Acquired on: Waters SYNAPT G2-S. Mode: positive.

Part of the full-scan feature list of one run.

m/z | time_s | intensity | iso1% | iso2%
245.148 | 363 | 5.4e2 | - | -
272.076 | 363 | 4.8e2 | - | -
285.155 | 364 | 2.4e3 | 13 | -
269.123 | 364 | 9.3e2 | - | -
832.241 | 364 | 7.3e2 | - | -
275.160 | 364 | 6.9e2 | - | -
347.070 | 364 | 6.4e2 | - | -
461.258 | 364 | 5.2e2 | - | -
254.069 | 364 | 4.7e2 | - | -
240.095 | 365 | 1.7e3 | - | -
204.068 | 365 | 1.3e3 | - | -
159.076 | 365 | 7.1e2 | - | -
155.081 | 366 | 1.4e3 | 9 | -
290.149 | 366 | 7.3e2 | - | -
229.129 | 369 | 9.0e2 | - | -
253.130 | 369 | 7.5e2 | - | -
166.097 | 369 | 7.0e2 | - | -
272.113 | 369 | 4.5e2 | - | -
113.023 | 370 | 2.0e3 | - | -
311.037 | 370 | 9.6e2 | - | -
327.010 | 370 | 6.0e2 | - | -
135.005 | 370 | 5.3e2 | - | -
261.123 | 374 | 2.4e3 | - | -
189.087 | 374 | 2.1e3 | 12 | -
265.155 | 377 | 1.5e3 | - | -
319.135 | 377 | 7.5e2 | - | -
204.068 | 378 | 1.2e3 | - | -
306.048 | 378 | 9.9e2 | - | -
202.071 | 378 | 8.5e2 | - | -
343.064 | 378 | 8.2e2 | - | -
112.050 | 378 | 8.1e2 | - | -
134.096 | 378 | 6.8e2 | - | -
145.050 | 378 | 5.9e2 | - | -
381.017 | 378 | 5.5e2 | - | -
382.109 | 378 | 5.2e2 | - | -
326.087 | 379 | 1.3e3 | - | -
143.034 | 379 | 9.9e2 | - | -
269.123 | 379 | 7.5e2 | - | -
239.139 | 379 | 7.1e2 | - | -
241.031 | 379 | 4.9e2 | - | -
395.096 | 380 | 1.6e3 | - | -
319.127 | 380 | 1.0e3 | - | -
169.051 | 380 | 4.4e2 | - | -
447.091 | 381 | 1.4e3 | - | -
335.099 | 381 | 9.9e2 | 21 | -
154.133 | 381 | 8.8e2 | - | -
217.154 | 381 | 8.1e2 | - | -
109.076 | 381 | 6.2e2 | - | -
323.217 | 381 | 5.2e2 | - | -
298.092 | 381 | 4.8e2 | - | -
592.296 | 382 | 1.3e3 | 34 | -
461.258 | 382 | 4.5e2 | - | -
136.048 | 383 | 1.1e3 | - | -
170.033 | 383 | 7.7e2 | - | -
133.072 | 383 | 6.4e2 | - | -
115.050 | 383 | 5.8e2 | - | -
154.059 | 383 | 5.2e2 | - | -
212.033 | 383 | 4.6e2 | - | -
114.066 | 384 | 1.4e3 | - | -
264.159 | 384 | 7.3e2 | - | -
125.090 | 384 | 5.1e2 | - | -
346.054 | 385 | 1.1e3 | - | -
203.139 | 385 | 9.5e2 | - | -
198.123 | 385 | 9.5e2 | - | -
169.053 | 385 | 5.8e2 | - | -
135.030 | 385 | 4.6e2 | - | -
244.129 | 386 | 1.3e3 | - | -
168.065 | 386 | 1.1e3 | - | -
397.092 | 386 | 7.4e2 | - | -
310.174 | 386 | 6.5e2 | - | -
100.076 | 386 | 5.8e2 | - | -
266.149 | 387 | 8.2e2 | - | -
192.123 | 387 | 5.8e2 | - | -
242.157 | 389 | 1.2e3 | 12 | -
281.099 | 389 | 8.9e2 | 17 | -
130.086 | 389 | 6.0e2 | - | -
238.144 | 390 | 7.4e2 | - | -
335.105 | 390 | 7.1e2 | - | -
367.146 | 390 | 6.5e2 | - | -
315.169 | 390 | 4.6e2 | - | -
231.160 | 390 | 4.4e2 | - | -
319.136 | 391 | 1.9e3 | - | -
272.062 | 391 | 5.5e2 | - | -
335.110 | 392 | 1.5e3 | - | -
382.110 | 392 | 9.1e2 | - | -
243.145 | 392 | 7.4e2 | - | -
242.151 | 392 | 6.4e2 | - | -
297.121 | 392 | 5.2e2 | - | -
180.102 | 393 | 1.3e3 | 14 | -
297.766 | 393 | 6.4e2 | - | -
126.055 | 394 | 2.4e3 | 9 | -
211.144 | 394 | 1.7e3 | - | -
335.100 | 394 | 1.2e3 | - | -
760.211 | 394 | 5.7e2 | - | -
297.742 | 394 | 4.7e2 | - | -
383.081 | 395 | 9.0e2 | - | -
283.140 | 395 | 7.0e2 | - | -
159.077 | 395 | 6.7e2 | - | -
144.113 | 395 | 5.0e2 | - | -
128.070 | 395 | 4.9e2 | - | -
